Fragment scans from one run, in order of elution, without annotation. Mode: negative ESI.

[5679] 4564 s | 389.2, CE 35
vs (over 50%) at m/z 371.3.
s (20 to 50%) at m/z 247.1 261.3 275.1 289.2 353.5 370.6 372.3.
m (5 to 20%) at m/z 171.0 213.0 233.0 243.3 273.3 287.3 303.3 309.3 315.2 318.1 329.5 343.1 355.2 356.9.

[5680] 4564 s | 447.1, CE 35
vs (over 50%) at m/z 417.2.
s (20 to 50%) at m/z 149.0 158.9 347.1 412.3 418.3 429.9 432.1.
m (5 to 20%) at m/z 179.0 241.0 267.1 348.1 377.3 389.5 402.4 410.1 431.2 433.2 447.2.
w (up to 5%) at m/z 150.2 376.2 404.2.

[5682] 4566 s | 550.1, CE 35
vs (over 50%) at m/z 219.9 454.3.
s (20 to 50%) at m/z 514.3.
m (5 to 20%) at m/z 201.9 504.5 506.3 512.4 531.4.
w (up to 5%) at m/z 532.1 532.8.

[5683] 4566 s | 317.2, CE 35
vs (over 50%) at m/z 299.2.

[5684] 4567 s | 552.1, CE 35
vs (over 50%) at m/z 221.9 456.3.
s (20 to 50%) at m/z 455.2 516.1.
m (5 to 20%) at m/z 166.9 201.9 203.9 219.9 454.1 506.2 514.2 534.0.
w (up to 5%) at m/z 343.1 460.4 537.3.

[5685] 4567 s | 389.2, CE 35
vs (over 50%) at m/z 233.2 371.3.
s (20 to 50%) at m/z 261.3 275.3 289.2.
m (5 to 20%) at m/z 173.0 187.1 199.3 205.0 219.1 247.1 303.1 313.1 329.2 331.3 335.6 343.1 344.7 346.4 353.3 372.3 373.4.

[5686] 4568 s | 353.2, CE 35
vs (over 50%) at m/z 335.3.
s (20 to 50%) at m/z 337.3.
m (5 to 20%) at m/z 259.3 309.2.
w (up to 5%) at m/z 317.2 324.9 336.2.

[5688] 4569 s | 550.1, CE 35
vs (over 50%) at m/z 219.9 454.2 514.2.
s (20 to 50%) at m/z 513.4.
m (5 to 20%) at m/z 201.9 241.2 505.3 512.3 531.5 532.4.
w (up to 5%) at m/z 411.4 503.9.

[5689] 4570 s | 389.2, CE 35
vs (over 50%) at m/z 371.3.
s (20 to 50%) at m/z 247.3 261.2 275.3 289.3.
m (5 to 20%) at m/z 173.1 205.0 219.1 233.2 273.2 287.2 301.2 303.3 313.3 329.3 343.3 345.2 352.2 353.3 370.3 372.3 373.3.

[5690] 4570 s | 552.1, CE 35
vs (over 50%) at m/z 456.3.
s (20 to 50%) at m/z 221.9 514.1 516.2.
m (5 to 20%) at m/z 203.7 219.9 281.9 455.3 506.2 515.4 533.8.
w (up to 5%) at m/z 479.2 543.0.

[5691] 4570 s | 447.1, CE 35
vs (over 50%) at m/z 148.9 347.1 417.2.
s (20 to 50%) at m/z 158.8 418.3 432.4 447.2.
m (5 to 20%) at m/z 179.1 240.9 267.2 334.5 348.1 362.9 367.3 401.4 419.3 430.3 431.3 433.4.
w (up to 5%) at m/z 150.1 411.3.

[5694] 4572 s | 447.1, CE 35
vs (over 50%) at m/z 347.1 417.2.
s (20 to 50%) at m/z 149.0 158.8 432.2.
m (5 to 20%) at m/z 179.0 267.2 348.2 367.2 389.4 403.2 408.1 411.3 418.3 428.5 429.3 431.1 447.2.
w (up to 5%) at m/z 225.1 400.2 410.4 433.5.

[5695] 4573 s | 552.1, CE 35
vs (over 50%) at m/z 221.8 456.3 516.3.
s (20 to 50%) at m/z 455.6.
m (5 to 20%) at m/z 201.6 203.9 219.8 453.9 461.9 505.3 513.2 514.4 533.4 534.5.
w (up to 5%) at m/z 460.3 529.0.

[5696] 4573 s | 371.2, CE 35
vs (over 50%) at m/z 353.3.
m (5 to 20%) at m/z 335.3.

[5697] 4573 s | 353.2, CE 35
vs (over 50%) at m/z 335.2.
s (20 to 50%) at m/z 337.4.
m (5 to 20%) at m/z 259.4 309.4 317.2 336.7.
w (up to 5%) at m/z 297.4 311.4.

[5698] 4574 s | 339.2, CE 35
vs (over 50%) at m/z 321.3.
s (20 to 50%) at m/z 183.1 323.3.
m (5 to 20%) at m/z 275.4 295.3.

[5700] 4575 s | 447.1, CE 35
vs (over 50%) at m/z 347.2 417.2.
s (20 to 50%) at m/z 148.9 179.0 348.3 432.3.
m (5 to 20%) at m/z 158.9 225.0 241.1 267.3 367.2 378.9 385.1 389.3 391.6 401.2 403.0 418.3 428.3 431.3 433.1 447.2.

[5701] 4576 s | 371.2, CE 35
vs (over 50%) at m/z 353.2.
m (5 to 20%) at m/z 327.2 355.3.

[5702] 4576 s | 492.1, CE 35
vs (over 50%) at m/z 456.2.
s (20 to 50%) at m/z 454.2.
m (5 to 20%) at m/z 455.2.
w (up to 5%) at m/z 445.4.

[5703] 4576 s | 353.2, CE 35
vs (over 50%) at m/z 335.2.
s (20 to 50%) at m/z 259.1 337.4.
m (5 to 20%) at m/z 309.2 317.1.
w (up to 5%) at m/z 285.2 315.7 336.5.

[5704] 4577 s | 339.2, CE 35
vs (over 50%) at m/z 321.2.
m (5 to 20%) at m/z 183.0 293.1 294.9 323.3.
w (up to 5%) at m/z 183.9 275.4 322.1.

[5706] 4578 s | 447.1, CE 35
vs (over 50%) at m/z 148.9 347.1 417.2.
s (20 to 50%) at m/z 158.9 348.1 429.2 431.1 432.1.
m (5 to 20%) at m/z 150.1 179.0 224.9 241.0 267.2 367.4 402.5 410.3 411.2 418.3 447.1.
w (up to 5%) at m/z 245.2 387.0 401.2.

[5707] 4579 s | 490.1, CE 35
vs (over 50%) at m/z 454.2.
m (5 to 20%) at m/z 472.1.

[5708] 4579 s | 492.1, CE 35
vs (over 50%) at m/z 456.3.
s (20 to 50%) at m/z 454.3.
m (5 to 20%) at m/z 445.4 455.5 474.0.
w (up to 5%) at m/z 281.1 449.3 476.0 477.3.

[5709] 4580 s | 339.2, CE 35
vs (over 50%) at m/z 321.3.
m (5 to 20%) at m/z 183.0 295.2 323.3.
w (up to 5%) at m/z 225.2.

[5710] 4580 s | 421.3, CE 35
vs (over 50%) at m/z 357.4 359.2 374.8 403.2.
s (20 to 50%) at m/z 325.2 339.3 341.3 377.5 386.1 403.9.
m (5 to 20%) at m/z 177.2 183.8 235.5 257.4 290.9 335.1 353.1 378.1 383.2 385.1 406.3 421.0.

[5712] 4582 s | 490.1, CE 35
vs (over 50%) at m/z 454.2.
m (5 to 20%) at m/z 455.3.

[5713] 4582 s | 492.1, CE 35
vs (over 50%) at m/z 454.1 456.2.
m (5 to 20%) at m/z 445.4 455.2 474.2.

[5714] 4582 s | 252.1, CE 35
vs (over 50%) at m/z 252.2.
s (20 to 50%) at m/z 104.9 207.5 208.3 209.6 223.2 232.0 234.1.
m (5 to 20%) at m/z 108.0 111.0 168.2 182.9 195.4 214.9 222.4 233.0 235.6.
w (up to 5%) at m/z 147.1 151.2 169.0 183.6 224.6.

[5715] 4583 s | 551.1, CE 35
vs (over 50%) at m/z 219.8 454.3 455.3.
s (20 to 50%) at m/z 201.7 220.9 514.3 515.2 533.0.
m (5 to 20%) at m/z 465.2 466.4 490.9 504.5.
w (up to 5%) at m/z 177.9 479.0 507.2.

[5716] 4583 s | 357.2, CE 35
vs (over 50%) at m/z 341.2.
m (5 to 20%) at m/z 343.1.
w (up to 5%) at m/z 323.1 325.5.

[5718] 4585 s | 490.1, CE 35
vs (over 50%) at m/z 454.2.
m (5 to 20%) at m/z 452.2.
w (up to 5%) at m/z 455.4.

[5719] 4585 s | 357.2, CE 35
vs (over 50%) at m/z 339.4.
m (5 to 20%) at m/z 323.4 341.3.
w (up to 5%) at m/z 243.2 299.2.

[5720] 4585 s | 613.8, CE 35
vs (over 50%) at m/z 567.5 595.4.
s (20 to 50%) at m/z 391.2 513.5 568.3 578.0.
m (5 to 20%) at m/z 273.2 305.1 343.5 399.3 511.1 517.3 523.2 539.1 540.8 541.9 569.3 571.4 575.2 581.4 586.0 596.2.

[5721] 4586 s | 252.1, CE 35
vs (over 50%) at m/z 195.2 207.1 209.3 233.2 234.0 252.2.
s (20 to 50%) at m/z 181.1 215.2 217.0 221.9 237.1.
m (5 to 20%) at m/z 101.2 157.1 162.9 169.2 170.4 179.9 208.3 210.1 215.8 223.3 223.9.

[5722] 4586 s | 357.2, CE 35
vs (over 50%) at m/z 341.3.
m (5 to 20%) at m/z 343.1.

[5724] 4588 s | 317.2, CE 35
vs (over 50%) at m/z 299.3.

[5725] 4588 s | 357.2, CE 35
vs (over 50%) at m/z 339.4.
s (20 to 50%) at m/z 341.2.
m (5 to 20%) at m/z 271.4 299.2 313.3 323.3.
w (up to 5%) at m/z 315.4 340.3.

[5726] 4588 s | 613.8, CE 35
vs (over 50%) at m/z 568.1.
s (20 to 50%) at m/z 312.9 331.4 528.9 539.5 545.3 567.3 575.4 576.2 577.2 595.3 596.2.
m (5 to 20%) at m/z 317.3 400.7 435.8 443.0 491.3 495.0 534.5 535.5 578.3 590.4.

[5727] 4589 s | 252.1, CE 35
vs (over 50%) at m/z 209.2 252.1.
s (20 to 50%) at m/z 195.0 207.6 214.9 217.0 223.2.
m (5 to 20%) at m/z 154.0 181.0 216.4 222.0 232.9 234.0 235.0.
w (up to 5%) at m/z 120.9 122.9 150.0 163.0 166.2 211.2 236.0.

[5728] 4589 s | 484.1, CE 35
vs (over 50%) at m/z 448.3.
m (5 to 20%) at m/z 283.0 438.0 446.0 447.6 449.3 465.7.
w (up to 5%) at m/z 457.1 466.5.

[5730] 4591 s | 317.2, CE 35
vs (over 50%) at m/z 299.2.

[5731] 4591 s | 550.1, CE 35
vs (over 50%) at m/z 219.9 454.3.
s (20 to 50%) at m/z 514.3.
m (5 to 20%) at m/z 201.8.
w (up to 5%) at m/z 288.3 440.9.

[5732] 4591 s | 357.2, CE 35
vs (over 50%) at m/z 339.3.
s (20 to 50%) at m/z 341.2.
m (5 to 20%) at m/z 323.3.

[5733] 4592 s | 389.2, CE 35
vs (over 50%) at m/z 371.3.
s (20 to 50%) at m/z 247.1 261.3 275.3 353.3.
m (5 to 20%) at m/z 171.1 205.0 217.2 219.1 229.2 233.3 243.3 287.3 289.3 301.1 315.3 329.2 339.3 343.0 345.1 351.3 372.2.

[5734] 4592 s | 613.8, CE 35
vs (over 50%) at m/z 567.1 577.6 596.1.
s (20 to 50%) at m/z 279.0 438.4 517.3 518.0 545.1 568.6 575.1 584.4 594.9.
m (5 to 20%) at m/z 201.3 233.2 280.8 283.1 505.3 509.5 523.9 525.7 569.4 590.9.

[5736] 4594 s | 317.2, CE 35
vs (over 50%) at m/z 299.3.

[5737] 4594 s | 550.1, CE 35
vs (over 50%) at m/z 219.8 454.2.
s (20 to 50%) at m/z 514.1.
m (5 to 20%) at m/z 164.9 201.7 457.4 504.0.
w (up to 5%) at m/z 399.5 460.3.

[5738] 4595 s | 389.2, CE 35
vs (over 50%) at m/z 371.4.
s (20 to 50%) at m/z 233.1 261.2 275.3 289.2.
m (5 to 20%) at m/z 129.1 171.2 215.0 219.2 245.2 247.2 293.0 303.3 329.3 339.4 345.1 353.3 370.8 372.4 373.3.
w (up to 5%) at m/z 187.3 213.4.

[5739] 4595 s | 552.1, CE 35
vs (over 50%) at m/z 221.9 456.2 516.2.
s (20 to 50%) at m/z 219.9 455.2 506.1.
m (5 to 20%) at m/z 203.8 403.8 454.4 478.6 484.0 507.8 514.3 515.0 533.0 534.4.
w (up to 5%) at m/z 202.9 489.5 493.2 498.1 508.6.

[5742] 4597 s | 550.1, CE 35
vs (over 50%) at m/z 219.9 454.3.
s (20 to 50%) at m/z 514.2.
m (5 to 20%) at m/z 201.8 446.0 453.7 482.4 532.3.
w (up to 5%) at m/z 504.2.

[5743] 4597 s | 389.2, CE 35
vs (over 50%) at m/z 371.2.
s (20 to 50%) at m/z 233.2 247.2 261.1 275.3 289.3 303.3 345.3.
m (5 to 20%) at m/z 157.1 191.0 219.1 249.2 262.3 305.4 313.2 315.4 321.4 327.4 329.3 347.0 372.1 373.3.

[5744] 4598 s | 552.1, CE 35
vs (over 50%) at m/z 221.9 456.3.
s (20 to 50%) at m/z 219.8 506.1 514.2 515.6 516.3.
m (5 to 20%) at m/z 201.8 203.9 424.6 454.3 455.4 463.9 507.9 509.2 533.4 534.3 535.2 537.5 538.8.
w (up to 5%) at m/z 233.0.

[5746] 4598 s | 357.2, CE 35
vs (over 50%) at m/z 341.3.
m (5 to 20%) at m/z 313.1 343.2.

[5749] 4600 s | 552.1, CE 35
vs (over 50%) at m/z 220.0 221.9 455.7 456.4 514.1 516.1.
s (20 to 50%) at m/z 203.9 221.0.
m (5 to 20%) at m/z 201.8 203.0 286.9 296.1 321.3 396.1 403.3 454.3 471.3 480.6 488.5 505.4 523.5 534.7.

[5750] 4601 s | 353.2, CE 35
vs (over 50%) at m/z 335.3.
s (20 to 50%) at m/z 337.2.
m (5 to 20%) at m/z 259.4 268.4 284.9 307.1 309.0 336.3.
w (up to 5%) at m/z 317.2.

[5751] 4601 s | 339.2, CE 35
vs (over 50%) at m/z 321.3.
s (20 to 50%) at m/z 183.1.
m (5 to 20%) at m/z 295.3 323.4.
w (up to 5%) at m/z 184.1.

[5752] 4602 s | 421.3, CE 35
vs (over 50%) at m/z 403.3.
s (20 to 50%) at m/z 321.3 357.3 375.1 377.6 386.2.
m (5 to 20%) at m/z 153.0 255.1 277.0 279.1 291.3 313.4 323.4 335.2 339.3 353.0 359.4 363.4 379.4 383.5 385.4 393.0.

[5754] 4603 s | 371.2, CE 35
vs (over 50%) at m/z 353.4.
m (5 to 20%) at m/z 325.4.
w (up to 5%) at m/z 335.2.

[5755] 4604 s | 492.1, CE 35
vs (over 50%) at m/z 456.1.
s (20 to 50%) at m/z 454.2.
w (up to 5%) at m/z 445.5 446.3 473.6.

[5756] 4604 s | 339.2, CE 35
vs (over 50%) at m/z 321.2.
m (5 to 20%) at m/z 183.0 294.8 323.4.
w (up to 5%) at m/z 183.9 275.5.

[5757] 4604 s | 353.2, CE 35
vs (over 50%) at m/z 335.2.
s (20 to 50%) at m/z 337.3.
m (5 to 20%) at m/z 259.3 308.6 315.9.
w (up to 5%) at m/z 309.7 319.4.

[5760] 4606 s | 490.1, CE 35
vs (over 50%) at m/z 454.2.

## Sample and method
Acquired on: LTQ-FT (Thermo Fisher Scientific)
Run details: blank or medium control
Data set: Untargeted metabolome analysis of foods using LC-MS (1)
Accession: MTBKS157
